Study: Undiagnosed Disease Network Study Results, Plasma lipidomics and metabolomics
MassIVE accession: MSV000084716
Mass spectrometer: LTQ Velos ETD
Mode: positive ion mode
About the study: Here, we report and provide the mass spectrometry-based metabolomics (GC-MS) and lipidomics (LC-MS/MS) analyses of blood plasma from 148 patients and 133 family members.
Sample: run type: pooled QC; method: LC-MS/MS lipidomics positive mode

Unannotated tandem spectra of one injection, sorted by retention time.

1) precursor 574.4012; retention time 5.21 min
DOMINANT (50-100%): 102.127 136.130 149.014 172.866 181.015 184.073 205.823 220.025 237.075 342.043 444.696 477.340 487.850 512.478 533.056 545.365

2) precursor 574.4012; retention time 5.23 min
MINOR (5-20%): 267.163 371.203 385.061 461.225 530.297
MAJOR (20-50%): 235.113 417.187 459.177 476.273 477.203 487.146 511.238 514.485 516.282 517.215 518.310 538.479 539.168
DOMINANT (50-100%): 555.201 556.307 557.300 565.364

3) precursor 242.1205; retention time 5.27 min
TRACE (0-5%): 156.860
MINOR (5-20%): 82.029 96.933 121.099 123.100 135.015 145.100 156.122 165.016 169.125 170.053 194.990 201.082 205.209 207.149
MAJOR (20-50%): 122.052 135.939 141.915 206.254
DOMINANT (50-100%): 181.984 200.028 224.170

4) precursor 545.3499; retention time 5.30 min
MINOR (5-20%): 184.103 276.831 337.299 343.210 355.225 357.214 370.658 409.198 429.398 433.369 451.201 460.155 463.181 464.956 486.114 489.141 513.226
MAJOR (20-50%): 485.178 487.187 528.449
DOMINANT (50-100%): 527.253 536.454

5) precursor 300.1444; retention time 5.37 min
TRACE (0-5%): 69.101 147.037 229.145
MINOR (5-20%): 90.029 118.087 142.003 145.051 155.180 168.069 180.133 191.213 226.178 231.963 240.201 254.794 256.131 259.291 265.225
MAJOR (20-50%): 264.205 268.273
DOMINANT (50-100%): 282.111 283.172

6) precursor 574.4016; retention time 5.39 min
MINOR (5-20%): 379.190 397.158 453.251 477.241
MAJOR (20-50%): 151.178 311.248 443.331 475.857 487.472 488.507 489.220 511.536 527.154 538.348 539.320 542.440 544.761
DOMINANT (50-100%): 516.209 555.654 556.633 557.345 565.500

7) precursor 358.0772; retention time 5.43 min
TRACE (0-5%): 318.857 328.852
MAJOR (20-50%): 322.101
DOMINANT (50-100%): 210.037 358.078

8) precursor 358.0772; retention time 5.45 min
TRACE (0-5%): 144.963 237.735 241.240 257.992 283.178 284.206 294.875 295.878 297.224 298.199 299.072 300.371 312.204 314.091 320.854 325.163 339.089
MINOR (5-20%): 210.006 323.061 340.254 341.125
DOMINANT (50-100%): 322.008

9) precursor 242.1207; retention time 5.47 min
TRACE (0-5%): 123.994 126.031 139.146 149.116 172.079 195.892 197.103 207.115 213.123
MINOR (5-20%): 60.076 128.052 152.996 171.149 223.205
MAJOR (20-50%): 88.092 183.035 201.027 205.238 206.048
DOMINANT (50-100%): 181.879 224.100 225.150

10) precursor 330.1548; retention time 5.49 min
TRACE (0-5%): 151.169 169.208 193.012 199.176 210.900 237.286 271.186 300.281 313.998 315.157
MINOR (5-20%): 123.074 187.108 245.169 253.119 270.223 272.203 284.269 294.976 313.225
MAJOR (20-50%): 269.336
DOMINANT (50-100%): 207.116 268.314

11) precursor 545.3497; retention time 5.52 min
MINOR (5-20%): 137.093 165.124 281.095 291.739 328.198 340.275 378.266 385.187 415.278 417.276 440.703 460.165 468.277 487.295 501.400 509.509 526.466 536.453
MAJOR (20-50%): 482.034 485.333 528.279
DOMINANT (50-100%): 527.276

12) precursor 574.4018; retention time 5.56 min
DOMINANT (50-100%): 142.159 153.921 169.094 194.197 246.838 282.241 284.982 387.093

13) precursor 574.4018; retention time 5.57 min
MINOR (5-20%): 278.295 343.139 359.323 371.265 377.309 413.399 455.110 471.144 488.450 489.271 511.060 514.342 516.305 539.092 546.872
MAJOR (20-50%): 487.338 538.236 542.359 555.444 557.450 565.482
DOMINANT (50-100%): 556.419

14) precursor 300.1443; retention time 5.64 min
TRACE (0-5%): 181.234 195.209 200.228 212.183 255.317 264.265 269.178 272.097
MINOR (5-20%): 164.899 166.104 221.195 225.118 226.172 230.240 240.088 241.180 258.164 259.076 268.043 297.155
DOMINANT (50-100%): 282.263 283.166

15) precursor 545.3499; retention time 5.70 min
MINOR (5-20%): 133.076 183.980 185.195 259.216 309.220 358.301 384.292 385.320 395.444 403.155 433.427 452.174 453.138 457.275 482.112 485.190 487.318 501.331 513.336 515.411 517.304
DOMINANT (50-100%): 527.372

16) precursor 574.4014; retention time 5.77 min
MINOR (5-20%): 164.922 327.156 375.177 377.275 385.308 419.289 449.415 451.377 452.472 455.260 465.019 476.235 487.348 488.990 516.217 537.602 539.289 541.559
MAJOR (20-50%): 542.323 555.473 557.316
DOMINANT (50-100%): 556.407

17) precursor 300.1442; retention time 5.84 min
TRACE (0-5%): 98.106 112.089 138.087 160.900 178.824 188.067 196.841 257.288 285.198
MINOR (5-20%): 134.930 140.974 167.997 175.001 194.953 225.244 242.092 256.157 258.024 265.037
MAJOR (20-50%): 240.176
DOMINANT (50-100%): 282.348 283.224

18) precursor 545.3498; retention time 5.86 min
MINOR (5-20%): 181.010 185.100 186.023 187.088 255.011 283.000 341.139 359.138 369.216 405.188 425.120 443.176 458.432 483.253 485.046 500.875 525.279 529.251 537.005
MAJOR (20-50%): 545.347
DOMINANT (50-100%): 526.538 527.335

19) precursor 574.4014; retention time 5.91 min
MINOR (5-20%): 364.402 410.218 419.473 431.228 455.162 487.326 501.223 514.212 515.178 519.231 520.422 531.587 537.409
MAJOR (20-50%): 420.457 488.782 542.448 555.489 557.332 574.405
DOMINANT (50-100%): 451.365 452.464 556.429

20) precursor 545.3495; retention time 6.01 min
TRACE (0-5%): 185.073
MINOR (5-20%): 365.342 431.388 448.256 487.189 499.435 510.397 517.527 526.448 528.473
MAJOR (20-50%): 525.394
DOMINANT (50-100%): 527.329

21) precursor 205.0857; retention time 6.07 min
MINOR (5-20%): 205.055
MAJOR (20-50%): 205.159 205.195
DOMINANT (50-100%): 205.087 205.122

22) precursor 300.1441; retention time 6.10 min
MINOR (5-20%): 100.096 106.028 137.180 158.066 169.098 191.198 226.218 236.268 252.145 253.224 254.215 256.181 265.286 269.220 270.099 272.116
MAJOR (20-50%): 168.141 258.189 283.861
DOMINANT (50-100%): 240.106 282.300 283.220

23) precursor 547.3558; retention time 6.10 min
MAJOR (20-50%): 143.962 193.018 228.744 332.653 342.143 364.049 441.038 451.796 457.442 473.663
DOMINANT (50-100%): 133.087 284.871 306.852

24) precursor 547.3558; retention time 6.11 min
MINOR (5-20%): 284.872 357.163 361.397 371.239 375.425 411.116 417.294 419.336 443.093 447.353 449.075 459.403 473.359 489.255 491.216 503.313 511.399 528.593 538.411
MAJOR (20-50%): 487.270
DOMINANT (50-100%): 529.377 530.366

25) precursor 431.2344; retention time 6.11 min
TRACE (0-5%): 165.093 207.985 208.954 209.077 210.950 285.243 288.687 328.834 343.017 361.031 371.163 387.256 403.358
MINOR (5-20%): 98.984 146.982 263.047 413.341
DOMINANT (50-100%): 319.109 375.172

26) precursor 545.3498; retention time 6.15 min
MINOR (5-20%): 271.203 283.112 338.961 348.369 355.249 371.134 402.249 430.188 457.321 471.187 486.286 501.106 513.259 526.577 528.435
MAJOR (20-50%): 463.246 483.320 485.177 487.175 509.354
DOMINANT (50-100%): 484.146 527.384

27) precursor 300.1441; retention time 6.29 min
TRACE (0-5%): 183.185 198.991
MINOR (5-20%): 97.133 125.056 128.076 137.063 166.074 168.028 184.135 210.180 212.239 225.002 241.035 244.174 255.151 256.099 265.159 268.086 284.305
MAJOR (20-50%): 264.319
DOMINANT (50-100%): 282.236 283.232

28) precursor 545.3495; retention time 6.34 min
TRACE (0-5%): 92.921 104.107 123.042 125.000 148.852 243.738 248.825 279.873 300.768 317.170 357.149 519.541 527.333 527.391
MAJOR (20-50%): 185.077
DOMINANT (50-100%): 184.073

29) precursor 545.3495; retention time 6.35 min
TRACE (0-5%): 205.181 221.004 356.943 385.314 417.329 429.174 433.330 451.135 469.400 486.327 489.181 499.358 500.702 501.415
MINOR (5-20%): 185.044 487.255 491.483 509.446 528.368
MAJOR (20-50%): 485.246
DOMINANT (50-100%): 184.056 527.300

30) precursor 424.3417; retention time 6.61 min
MINOR (5-20%): 111.032 149.058 157.002 163.137 193.129 241.179 267.146 281.190 283.261
MAJOR (20-50%): 161.079 165.074 175.088 179.120 189.107 255.172 269.279 295.282 309.231 407.431
DOMINANT (50-100%): 245.218 263.248 365.312

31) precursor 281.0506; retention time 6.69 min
TRACE (0-5%): 132.980 179.204 203.166 239.105 244.261 262.174 267.864
MINOR (5-20%): 105.080 123.100 125.011 150.065 161.113 175.226 183.062 188.873 199.162 205.007 221.142
MAJOR (20-50%): 185.084 206.074
DOMINANT (50-100%): 207.138 263.287

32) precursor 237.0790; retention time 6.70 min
TRACE (0-5%): 162.086 217.251
MINOR (5-20%): 138.986 149.008 155.073 159.112 163.096 171.099 172.218 177.020 179.093 180.131 181.166 191.135 201.131 205.150 208.023 209.194 220.100 220.753
DOMINANT (50-100%): 104.080 219.117

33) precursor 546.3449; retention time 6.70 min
TRACE (0-5%): 106.111 125.000 167.980 258.109 259.114 485.203 527.333
MINOR (5-20%): 105.110 186.078 528.336 546.346
MAJOR (20-50%): 104.107 185.077
DOMINANT (50-100%): 184.073

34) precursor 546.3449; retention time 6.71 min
TRACE (0-5%): 124.968 185.988 485.204 526.305
MINOR (5-20%): 184.986 529.284
MAJOR (20-50%): 184.005
DOMINANT (50-100%): 527.301 528.272

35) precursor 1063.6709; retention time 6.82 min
TRACE (0-5%): 105.110 125.000 258.110 337.273 542.321 543.325
MINOR (5-20%): 483.248 484.252 485.254 502.329 526.329
MAJOR (20-50%): 520.340 544.340
DOMINANT (50-100%): 104.107 184.073

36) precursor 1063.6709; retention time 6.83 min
TRACE (0-5%): 483.233 484.247 485.328 535.324 622.803 1004.606
MINOR (5-20%): 502.344 526.317 534.323 542.317 543.370 558.320 623.440
MAJOR (20-50%): 647.418
DOMINANT (50-100%): 520.346 544.343

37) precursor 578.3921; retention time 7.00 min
TRACE (0-5%): 524.512 535.172
MINOR (5-20%): 146.985 166.159 182.986 193.057 211.081 263.237 279.206 280.230 349.429 403.412 421.355 447.414 523.511 542.448 545.441
MAJOR (20-50%): 165.089 541.495
DOMINANT (50-100%): 520.376 559.431 560.425

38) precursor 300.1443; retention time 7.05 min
MINOR (5-20%): 99.071 100.074 122.107 123.088 138.095 152.113 153.085 168.071 211.127 212.017 222.022 241.782 245.082 250.116 254.127 255.209 270.173 272.342 286.200
DOMINANT (50-100%): 282.262 283.087 300.145

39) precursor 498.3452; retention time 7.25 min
TRACE (0-5%): 104.129 125.004 478.346 481.165
MAJOR (20-50%): 185.011 186.020 479.327
DOMINANT (50-100%): 184.031 480.298

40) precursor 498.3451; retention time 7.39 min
TRACE (0-5%): 105.081 124.944 478.323 481.330
MINOR (5-20%): 479.339
MAJOR (20-50%): 185.041 186.013
DOMINANT (50-100%): 184.036 480.317

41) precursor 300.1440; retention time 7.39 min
TRACE (0-5%): 107.142 179.142 186.095 245.079 297.253
MINOR (5-20%): 93.052 99.065 114.089 166.001 189.117 194.132 202.175 211.943 237.077 255.253 284.129
MAJOR (20-50%): 240.158 244.116 253.318 254.297 282.062
DOMINANT (50-100%): 283.173

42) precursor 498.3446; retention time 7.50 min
TRACE (0-5%): 105.004 478.275
MINOR (5-20%): 104.029 184.986 186.006
MAJOR (20-50%): 183.991
DOMINANT (50-100%): 479.253 480.257

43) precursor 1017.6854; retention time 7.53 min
TRACE (0-5%): 125.000 258.110 478.330 504.346
MINOR (5-20%): 104.107 522.356
MAJOR (20-50%): 496.340
DOMINANT (50-100%): 184.073

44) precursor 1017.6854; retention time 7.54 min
TRACE (0-5%): 497.245 520.384 536.269 624.488 958.542
MINOR (5-20%): 478.252 504.257 510.267 679.265
MAJOR (20-50%): 625.367
DOMINANT (50-100%): 496.254 522.225

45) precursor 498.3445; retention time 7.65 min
TRACE (0-5%): 105.066
MINOR (5-20%): 104.122 185.039 186.028 478.322
MAJOR (20-50%): 184.026 479.328
DOMINANT (50-100%): 480.319

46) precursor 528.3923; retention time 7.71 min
TRACE (0-5%): 469.374
MAJOR (20-50%): 184.015 510.388
DOMINANT (50-100%): 511.418

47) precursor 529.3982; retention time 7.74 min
TRACE (0-5%): 125.000 258.110 347.337 511.390 529.404
MINOR (5-20%): 105.110 512.392
MAJOR (20-50%): 104.107 185.077
DOMINANT (50-100%): 184.073

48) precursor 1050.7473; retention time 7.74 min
TRACE (0-5%): 125.000 258.111 339.290 346.334 523.359 530.399
MINOR (5-20%): 504.346 511.389
DOMINANT (50-100%): 104.107 184.074 522.357 529.400

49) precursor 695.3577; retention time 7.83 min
MINOR (5-20%): 537.301 544.256 555.699 631.867 636.422 645.519 659.622 680.759
MAJOR (20-50%): 558.626 560.351 639.317 656.205 657.029 663.374 678.462 686.204 686.845
DOMINANT (50-100%): 184.084 593.206 637.296 658.751 677.406

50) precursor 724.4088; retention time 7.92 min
MINOR (5-20%): 197.878 361.225 372.089 427.329 479.176 512.414 517.192 611.488 630.436 634.390 657.338 659.356 660.640 668.201 692.378 695.305 706.396 715.856
MAJOR (20-50%): 443.091 637.686 707.607
DOMINANT (50-100%): 638.318

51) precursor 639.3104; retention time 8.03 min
TRACE (0-5%): 337.023 338.027 339.028 393.087 470.120 471.125 525.181
MINOR (5-20%): 394.090 395.092 526.184 639.312
MAJOR (20-50%): 527.186 582.246
DOMINANT (50-100%): 583.249

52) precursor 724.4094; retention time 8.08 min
MINOR (5-20%): 184.150 397.136 453.299 519.367 552.100 584.161 622.340 661.593
MAJOR (20-50%): 454.118 464.490 471.183 513.365 532.351 544.374 664.841 666.529 692.760 705.387
DOMINANT (50-100%): 621.347 639.445 706.500 707.455

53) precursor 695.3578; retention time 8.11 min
MINOR (5-20%): 184.105 325.044 365.244 435.381 449.373 463.173 465.271 506.454 559.269 563.449 565.485 593.271 621.327 634.741 635.470 639.146 641.393 659.461 678.412
MAJOR (20-50%): 637.363
DOMINANT (50-100%): 610.317 677.233

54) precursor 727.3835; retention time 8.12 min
TRACE (0-5%): 110.887 163.000 184.074 231.205 252.134 285.278 325.798 557.206 597.404 664.362
MINOR (5-20%): 369.183 614.274 670.338
MAJOR (20-50%): 613.269 727.386
DOMINANT (50-100%): 669.332

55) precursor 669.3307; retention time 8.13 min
TRACE (0-5%): 189.032 227.048 231.079 257.058 297.126 314.125 327.137 339.173 353.189 383.199 501.145
MINOR (5-20%): 245.094 283.110 370.187 558.211 614.274
MAJOR (20-50%): 181.027 313.121 557.208 669.333
DOMINANT (50-100%): 369.183 613.270

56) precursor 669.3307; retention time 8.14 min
MINOR (5-20%): 369.185 557.191
DOMINANT (50-100%): 613.231

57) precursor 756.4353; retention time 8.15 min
MINOR (5-20%): 134.061 137.005 295.331 395.814 541.894 566.557 572.724 673.451
MAJOR (20-50%): 369.182 557.196
DOMINANT (50-100%): 613.269 669.331

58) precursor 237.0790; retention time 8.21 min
TRACE (0-5%): 109.061 121.969 127.081 135.054 141.126 153.055 155.126 163.009 165.083 201.138 209.108 223.029
MINOR (5-20%): 95.015 105.052 112.080 113.104 121.083 149.093 178.874 218.167
MAJOR (20-50%): 103.999
DOMINANT (50-100%): 219.163

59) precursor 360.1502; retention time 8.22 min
TRACE (0-5%): 315.131 323.168 330.009 341.298
MINOR (5-20%): 114.107 121.091 188.137 236.104 253.221 255.171 275.304 285.268 300.025 300.884 302.374 319.904 332.195 334.120 347.147
MAJOR (20-50%): 342.256 343.109
DOMINANT (50-100%): 311.126

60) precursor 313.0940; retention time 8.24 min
TRACE (0-5%): 91.038 107.052 109.049 208.033 210.012 211.008 226.003 227.009 228.023 229.019 281.067
MINOR (5-20%): 207.032 209.029 223.028 224.028 225.042 226.043 227.040 241.038 242.039 243.035
DOMINANT (50-100%): 313.096

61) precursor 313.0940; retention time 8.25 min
TRACE (0-5%): 95.096 169.183 189.085 253.152 267.155 295.203
MINOR (5-20%): 89.069 211.034 241.234 242.257 257.213 271.030 281.209
MAJOR (20-50%): 207.089 208.020 223.001 226.065 227.113 243.080
DOMINANT (50-100%): 209.019 224.050 225.091

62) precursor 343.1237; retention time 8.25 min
MINOR (5-20%): 137.076 139.025 219.024 231.128 297.212 301.208
MAJOR (20-50%): 107.066 173.084 225.093 240.092 241.094 244.151 282.236 287.206 302.011 307.153 326.883
DOMINANT (50-100%): 211.118 269.065 283.083 311.199 325.194

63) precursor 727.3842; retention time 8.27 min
TRACE (0-5%): 112.106 168.159 201.041 342.409 379.085 405.113 413.693 533.123 542.543
MINOR (5-20%): 369.184
MAJOR (20-50%): 613.268 727.386
DOMINANT (50-100%): 669.332
